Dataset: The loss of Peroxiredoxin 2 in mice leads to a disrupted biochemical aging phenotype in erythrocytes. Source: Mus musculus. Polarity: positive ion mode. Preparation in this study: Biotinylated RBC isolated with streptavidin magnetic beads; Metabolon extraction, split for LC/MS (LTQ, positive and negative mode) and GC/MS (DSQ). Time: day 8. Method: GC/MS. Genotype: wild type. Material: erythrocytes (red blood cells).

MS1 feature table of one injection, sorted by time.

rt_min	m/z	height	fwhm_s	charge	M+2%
5.43	190.1	7.2e4	1	-	-
5.43	295.3	6.6e4	1	-	-
5.43	117.2	6.2e4	1	-	-
5.43	246.4	6.1e4	2	-	-
5.43	252.1	2.2e5	1	1	18
5.43	232.2	1.7e5	1	-	-
5.43	132.7	1.4e5	1	-	-
5.43	170.0	7.6e4	2	-	-
5.43	173.2	7.5e4	2	-	-
5.43	87.2	7.2e4	2	-	-
5.43	337.6	7.0e4	1	-	-
5.43	231.4	6.1e4	1	-	-
5.45	267.1	9.0e4	1	1	-
5.45	125.6	1.9e5	2	-	-
5.45	99.2	1.8e5	2	-	-
5.45	146.1	7.3e4	3	-	-
5.46	56.1	2.4e5	2	-	-
5.46	83.4	7.4e4	2	-	-
5.46	71.1	2.7e5	2	-	-
5.46	84.1	1.7e5	2	-	-
5.46	57.1	7.1e4	3	-	-
5.47	70.0	1.8e5	3	-	-
5.47	185.2	6.7e4	1	-	-
5.47	86.2	1.4e5	2	-	-
5.47	55.1	1.2e5	1	-	-
5.48	68.5	6.3e4	2	-	-
5.49	211.0	9.1e4	2	-	-
5.49	191.9	8.7e4	3	-	-
5.49	282.1	6.3e4	2	-	-
5.51	188.0	8.3e4	2	-	-
5.51	267.0	6.6e4	3	-	-
5.52	71.6	6.6e4	2	-	-
5.52	96.1	8.7e4	2	-	-
5.53	206.5	2.1e5	2	-	-
5.53	146.5	1.6e5	6	-	-
5.53	66.1	9.9e4	2	-	-
5.53	149.1	8.5e4	4	-	-
5.54	84.1	2.1e5	1	-	-
5.54	198.1	8.1e4	3	-	-
5.54	114.1	8.0e4	2	-	-
5.54	85.1	7.4e4	2	-	-
5.54	114.4	7.2e4	2	-	-
5.55	86.1	2.4e5	2	-	-
5.55	392.1	1.3e5	2	-	-
5.55	393.1	7.1e4	1	-	-
5.56	392.6	9.2e4	2	-	-
5.56	126.0	8.3e4	1	-	-
5.56	96.0	7.9e4	3	-	-
5.56	280.6	7.7e4	2	-	-
5.56	120.1	7.7e4	3	-	-
5.56	170.0	7.5e4	2	-	-
5.57	131.2	1.2e5	2	-	-
5.57	168.2	1.1e5	2	-	-
5.57	190.1	9.4e4	2	-	-
5.57	94.8	8.0e4	1	-	-
5.57	211.1	7.2e4	1	-	-
5.57	219.0	7.2e4	2	-	-
5.57	191.1	2.9e5	2	-	-
5.57	189.1	2.3e5	1	-	-
5.57	133.1	2.2e5	1	-	-
5.57	167.9	2.1e5	2	-	-
5.57	252.1	1.8e5	1	1	-
5.57	250.1	1.8e5	2	1	-
5.57	206.2	1.7e5	2	-	-
5.57	188.2	1.7e5	2	-	-
5.57	193.2	1.6e5	1	1	25
5.57	174.1	1.5e5	1	-	-
5.57	192.1	1.5e5	2	-	-
5.57	146.1	1.5e5	2	-	-
5.57	71.3	1.2e5	2	-	-
5.57	216.1	1.1e5	1	-	-
5.57	151.0	7.7e4	2	-	-
5.57	115.1	7.4e4	2	-	-
5.57	210.1	7.1e4	1	-	-
5.57	70.1	6.9e4	3	-	-
5.57	174.9	6.5e4	2	-	-
5.57	157.9	6.3e4	1	-	-
5.58	59.1	1.7e5	1	-	-
5.58	103.0	8.7e4	2	-	-
5.58	340.2	7.8e4	1	1	-
5.58	132.2	7.6e4	2	-	-
5.58	95.2	6.8e4	2	-	-
5.63	188.2	1.8e5	1	-	-
5.63	76.1	1.7e5	3	-	-
5.63	120.0	1.2e5	1	-	-
5.63	194.2	1.0e5	3	-	-
5.63	367.0	1.0e5	1	-	-
5.63	382.2	7.1e4	1	1	-
5.63	195.1	6.8e4	1	-	-
5.63	186.1	2.4e5	1	-	-
5.63	78.0	2.1e5	1	-	-
5.63	68.9	1.9e5	3	-	-
5.63	71.2	1.5e5	2	-	-
5.63	70.1	1.3e5	2	-	-
5.63	58.1	1.2e5	2	-	-
5.63	242.0	9.5e4	2	-	-
5.63	189.2	9.4e4	2	-	-
5.63	187.2	9.2e4	1	-	-
5.63	69.2	9.0e4	5	-	-
5.63	55.2	8.8e4	2	-	-
5.63	104.0	6.3e4	3	-	-
5.63	100.1	2.0e5	2	-	-
5.63	57.2	7.6e4	5	-	-
5.63	116.2	6.3e4	3	-	-
5.64	170.3	6.5e4	5	-	-
5.64	101.2	6.3e4	1	-	-
5.64	146.1	2.9e5	2	-	-
5.64	71.7	2.5e5	3	-	-
5.64	133.1	2.0e5	2	-	-
5.64	59.2	1.6e5	2	-	-
5.64	131.1	1.5e5	2	-	-
5.64	221.2	1.5e5	1	-	-
5.64	243.2	1.2e5	1	1	-
5.64	168.1	8.6e4	1	-	-
5.64	119.0	8.5e4	1	-	-
5.64	102.0	7.4e4	1	-	-
5.64	267.3	7.2e4	1	-	-
5.64	135.1	6.6e4	1	-	-
5.64	134.1	6.2e4	1	-	-
5.65	177.1	1.5e5	1	-	-
5.65	150.3	1.5e5	1	-	-
5.65	191.2	1.4e5	3	-	-
5.65	193.1	1.3e5	2	-	-
5.65	145.3	1.0e5	3	-	-
5.65	178.0	8.6e4	1	-	-
5.65	173.4	8.2e4	1	-	-
5.65	369.1	7.2e4	1	-	-
5.65	86.0	6.6e4	4	-	-
5.66	282.1	1.5e5	1	-	-
5.66	283.1	8.3e4	1	-	-
5.68	96.1	1.2e5	3	-	-
5.68	68.6	8.6e4	1	-	-
5.69	171.2	6.1e4	1	-	-
5.69	56.1	1.5e5	2	-	-
5.69	392.1	1.3e5	1	-	-
5.69	240.2	1.1e5	1	-	-
5.69	239.1	7.6e4	1	-	-
5.69	393.1	6.1e4	1	-	-
5.69	191.3	6.1e4	2	-	-
5.70	98.0	6.3e4	1	-	-
5.70	77.3	8.2e4	3	-	-
5.70	209.0	7.8e4	2	-	-
5.71	99.8	2.4e5	1	-	-
5.71	71.8	7.9e4	2	-	-
5.71	78.0	6.3e4	4	-	-
5.72	86.2	1.2e5	2	-	-
5.73	149.0	7.0e4	3	-	-
5.73	170.2	6.6e4	2	-	-
5.74	205.1	6.7e4	1	-	-
5.74	131.1	8.2e4	3	-	-
5.75	202.0	9.7e4	1	-	-
5.75	71.9	9.2e4	2	-	-
5.75	174.1	8.0e4	1	-	-
5.75	55.0	7.8e4	1	-	-
5.75	56.0	7.5e4	2	-	-
5.75	66.0	7.1e4	2	-	-
5.75	221.2	7.0e4	1	-	-
5.76	130.2	1.5e5	1	-	-
5.76	72.2	1.9e5	3	-	-
5.77	146.1	1.7e5	2	-	-
5.78	198.1	1.2e5	2	1	-
5.78	89.1	8.1e4	2	-	-
5.78	281.2	1.4e5	3	1	-
5.80	210.0	1.2e5	1	-	-
5.80	227.1	1.1e5	1	-	-
5.80	255.3	1.1e5	2	1	-
5.80	149.2	7.7e4	5	1	-
5.80	78.1	6.8e4	4	-	-
5.80	255.1	1.7e5	1	1	-
5.80	280.9	1.6e5	3	-	-
5.80	133.1	1.3e5	3	1	30
5.80	209.1	1.1e5	2	-	-
5.80	103.1	9.5e4	1	-	-
5.80	270.2	7.8e4	1	-	-
5.81	188.1	6.7e4	4	-	-
5.81	193.1	6.1e4	1	-	-
5.82	70.1	7.4e4	2	-	-
5.82	76.1	1.5e5	2	-	-
5.82	154.2	1.4e5	1	-	-
5.82	56.2	1.3e5	2	-	-
5.82	254.3	1.3e5	1	-	-
5.82	145.0	1.0e5	1	-	-
5.82	171.2	8.3e4	1	-	-
5.83	72.1	2.7e5	2	-	-
5.83	206.6	2.3e5	2	-	-
5.83	161.2	2.0e5	1	1	-
5.83	172.4	1.7e5	2	-	-
5.83	327.2	1.7e5	1	-	-
5.83	126.0	1.6e5	1	1	-
5.83	148.1	1.5e5	2	-	-
5.83	59.1	1.1e5	2	-	-
5.83	183.3	9.0e4	1	-	-
5.83	144.2	8.9e4	1	-	-
5.83	177.1	8.8e4	1	1	-
5.83	185.3	7.5e4	1	-	-
5.83	117.1	6.9e4	1	-	-
5.83	131.1	6.9e4	2	-	-
5.83	128.0	6.8e4	1	-	-
5.83	141.2	6.6e4	1	-	-
5.83	130.1	6.6e4	2	-	-
5.83	145.4	1.1e5	2	-	-
5.83	100.1	9.8e4	1	-	-
5.83	170.1	7.6e4	2	-	-
5.83	68.2	6.3e4	2	-	-
5.83	146.5	1.8e5	2	-	-
5.84	193.1	6.7e4	2	-	-
5.84	66.5	6.1e4	1	-	-
5.85	191.2	1.2e5	1	-	-
5.86	58.1	6.2e4	3	-	-
5.87	188.2	7.2e4	3	-	-
5.89	206.2	1.2e5	1	-	-
5.90	205.5	7.7e4	2	-	-
5.93	188.2	9.8e4	3	-	-
5.93	146.1	9.3e4	1	-	-
5.94	191.2	1.2e5	1	-	-
5.94	210.3	7.7e4	1	-	-
5.95	148.8	8.7e4	2	-	-
5.96	97.1	2.4e5	2	-	-
5.96	83.1	6.7e4	2	-	-
5.96	81.1	6.5e4	2	-	-
5.96	282.1	6.2e4	2	-	-
5.96	209.2	2.0e5	1	-	-
5.96	82.1	1.9e5	1	-	-
5.96	68.1	1.9e5	2	-	-
5.96	96.1	1.6e5	1	-	-
5.96	67.0	1.1e5	1	-	-
5.96	54.2	6.8e4	1	-	-
5.96	181.4	6.7e4	3	-	-
5.96	195.2	6.2e4	2	-	-
5.96	70.1	2.8e5	1	-	-
5.96	83.8	2.2e5	2	-	-
5.96	181.1	1.9e5	1	-	-
5.96	56.2	1.8e5	2	-	-
5.96	113.2	1.2e5	1	-	-
5.96	55.2	9.9e4	2	-	-
5.97	66.0	2.9e5	2	-	-
5.97	58.1	1.4e5	2	-	-
5.97	280.9	1.2e5	2	-	-
5.97	57.2	1.1e5	2	-	-
5.97	51.4	6.1e4	2	-	-
5.97	72.1	2.9e5	3	-	-
5.97	99.1	2.7e5	1	-	-
5.97	59.1	2.1e5	1	-	-
5.97	173.1	2.0e5	1	-	-
5.97	100.1	1.8e5	2	-	-
5.97	79.0	1.6e5	1	-	-
5.97	131.1	1.6e5	2	-	-
5.97	172.2	1.6e5	1	-	-
5.97	187.7	1.5e5	1	-	-
5.97	87.1	1.5e5	1	-	-
5.97	78.1	1.2e5	2	-	-
5.97	144.2	9.8e4	1	-	-
5.97	169.8	8.3e4	3	-	-
5.97	186.2	7.6e4	2	-	-
5.97	192.0	7.5e4	4	-	-
5.97	134.1	6.8e4	2	-	-
5.97	101.1	6.6e4	1	-	-
5.97	52.0	6.2e4	3	-	-
5.98	130.1	2.2e5	2	-	-
5.98	145.1	1.6e5	2	-	-
5.98	132.1	1.3e5	1	-	-
5.98	65.5	1.1e5	2	-	-
5.98	133.1	9.3e4	4	-	-
5.98	115.1	7.9e4	2	-	-
5.98	60.2	6.8e4	2	-	-
5.98	86.1	6.3e4	3	-	-
5.98	71.2	1.5e5	2	-	-
6.00	56.1	1.6e5	2	-	-
6.00	76.1	1.0e5	6	-	-
6.00	126.0	6.9e4	1	-	-
6.00	97.9	6.2e4	2	-	-
6.01	209.1	1.8e5	1	-	-
6.01	112.0	1.6e5	2	-	-
6.01	198.1	1.6e5	1	1	-
6.01	110.2	8.3e4	1	-	-
6.01	82.1	6.8e4	1	-	-
6.01	114.1	1.5e5	1	-	-
6.01	55.1	1.0e5	2	-	-
6.03	193.3	6.1e4	3	-	-
6.03	192.2	2.5e5	2	-	-
6.03	191.2	1.4e5	1	-	-
6.03	163.0	7.7e4	2	-	-
6.03	190.3	6.2e4	2	-	-
6.04	193.0	1.0e5	5	-	-
6.04	123.0	7.8e4	1	-	-
6.04	179.2	1.2e5	1	-	-
6.04	135.1	8.0e4	2	-	-
6.05	84.2	9.6e4	2	-	-
6.05	237.2	9.4e4	2	-	-
6.05	178.7	1.0e5	2	-	-
6.06	86.2	2.4e5	1	-	-
6.06	120.2	8.0e4	1	-	-
6.06	85.2	7.3e4	3	-	-
6.08	237.2	1.3e5	1	-	-
6.08	206.4	1.1e5	3	-	-
6.08	96.1	7.9e4	1	-	-
6.08	265.1	6.6e4	1	-	-
6.08	282.2	6.6e4	2	-	-
6.10	191.1	1.2e5	2	-	-
6.10	146.2	8.0e4	2	-	-
6.11	96.1	6.1e4	1	-	-
6.12	267.3	9.2e4	2	-	-
6.12	86.1	8.3e4	2	-	-
6.12	267.0	6.7e4	3	-	-
6.13	70.0	1.2e5	2	-	-
6.14	280.9	9.5e4	4	-	-
6.15	128.1	1.6e5	1	-	-
6.15	59.1	1.2e5	1	-	-
6.15	115.1	1.1e5	1	-	-
6.16	196.0	6.6e4	1	-	-
6.17	201.3	1.2e5	1	-	-
6.18	143.0	7.9e4	2	-	-
6.19	223.1	2.1e5	2	-	-
6.19	112.2	1.9e5	2	-	-
6.19	96.0	1.3e5	1	-	-
6.19	238.2	7.5e4	2	-	-
6.20	55.1	2.6e5	2	-	-
6.20	126.1	2.3e5	2	-	-
6.20	178.0	2.1e5	2	-	-
6.20	87.1	2.0e5	2	-	-
6.20	145.1	1.8e5	1	-	-
6.20	107.0	1.8e5	1	-	-
6.20	161.5	1.7e5	2	-	-
6.20	102.0	1.5e5	1	-	-
6.20	310.4	1.5e5	1	-	-
6.20	166.1	1.4e5	1	-	-
6.20	114.3	1.3e5	2	-	-
6.20	220.1	9.7e4	1	-	-
6.20	219.3	9.1e4	1	-	-
6.20	86.1	8.8e4	3	-	-
6.20	88.1	8.8e4	1	-	-
6.20	53.1	8.7e4	2	-	-
6.20	82.2	8.3e4	1	-	-
6.20	84.1	8.0e4	2	-	-
6.20	288.0	7.4e4	2	-	-
6.20	143.3	7.2e4	2	-	-
6.20	239.1	7.1e4	1	-	-
6.20	164.0	6.9e4	2	-	-
6.20	252.1	6.8e4	2	-	-
6.20	97.0	6.7e4	2	-	-
6.20	110.0	6.1e4	2	-	-
6.20	89.1	2.9e5	2	-	-
6.20	163.1	2.9e5	1	-	-
6.20	204.2	2.8e5	1	-	-
6.20	253.0	2.7e5	1	-	-
6.20	267.0	2.7e5	1	-	-
6.20	120.0	2.6e5	2	-	-
6.20	223.5	2.6e5	1	-	-
6.20	116.1	2.6e5	2	-	-
6.20	123.0	2.4e5	1	-	-
6.20	292.8	2.3e5	1	-	-
6.20	60.1	2.3e5	1	-	-
6.20	118.1	2.3e5	2	-	-
6.20	130.3	2.3e5	2	-	-
6.20	291.2	2.1e5	1	-	-
6.20	180.1	2.1e5	2	-	-
6.20	197.1	2.0e5	1	1	23
6.20	79.1	2.0e5	1	1	-
6.20	150.1	1.8e5	1	-	-
6.20	255.1	1.7e5	1	-	-
6.20	268.3	1.7e5	1	-	-
6.20	222.2	1.7e5	2	-	-
6.20	187.9	1.7e5	2	-	-
6.20	66.0	1.5e5	2	-	-
6.20	287.1	1.4e5	1	-	-
6.20	224.2	1.3e5	2	-	-
6.20	52.2	1.3e5	1	-	-
6.20	63.0	1.3e5	2	-	-
6.20	51.1	1.3e5	2	-	-
6.20	106.1	1.2e5	1	-	-
6.20	290.4	1.2e5	2	-	-
6.20	288.6	1.2e5	1	-	-
6.20	113.1	1.2e5	2	-	-
6.20	85.0	1.0e5	2	-	-
6.20	202.9	1.0e5	2	-	-
6.20	176.0	1.0e5	1	-	-
6.20	175.1	9.6e4	1	-	-
6.20	279.2	8.4e4	1	-	-
6.20	187.1	8.2e4	2	-	-
6.20	101.1	7.2e4	2	-	-
6.20	64.4	7.0e4	1	-	-
6.20	108.1	7.0e4	1	-	-
6.20	97.8	6.9e4	1	-	-
6.20	109.0	6.3e4	2	-	-
6.21	130.0	1.9e5	2	-	-
6.21	129.2	1.6e5	2	-	-
6.21	290.7	1.3e5	2	-	-
6.21	203.3	1.2e5	2	-	-
6.21	280.2	1.2e5	2	-	-
6.21	114.0	1.1e5	1	-	-
6.21	100.9	9.7e4	2	-	-
6.21	266.3	7.9e4	1	-	-
6.21	201.8	6.9e4	2	-	-
6.21	86.4	6.3e4	3	-	-
6.22	56.1	2.8e5	4	-	-
6.22	68.4	1.1e5	4	-	-
6.22	99.1	1.6e5	2	-	-
6.23	159.9	2.0e5	1	-	-
6.23	54.2	9.7e4	3	-	-
6.23	98.2	7.4e4	2	-	-
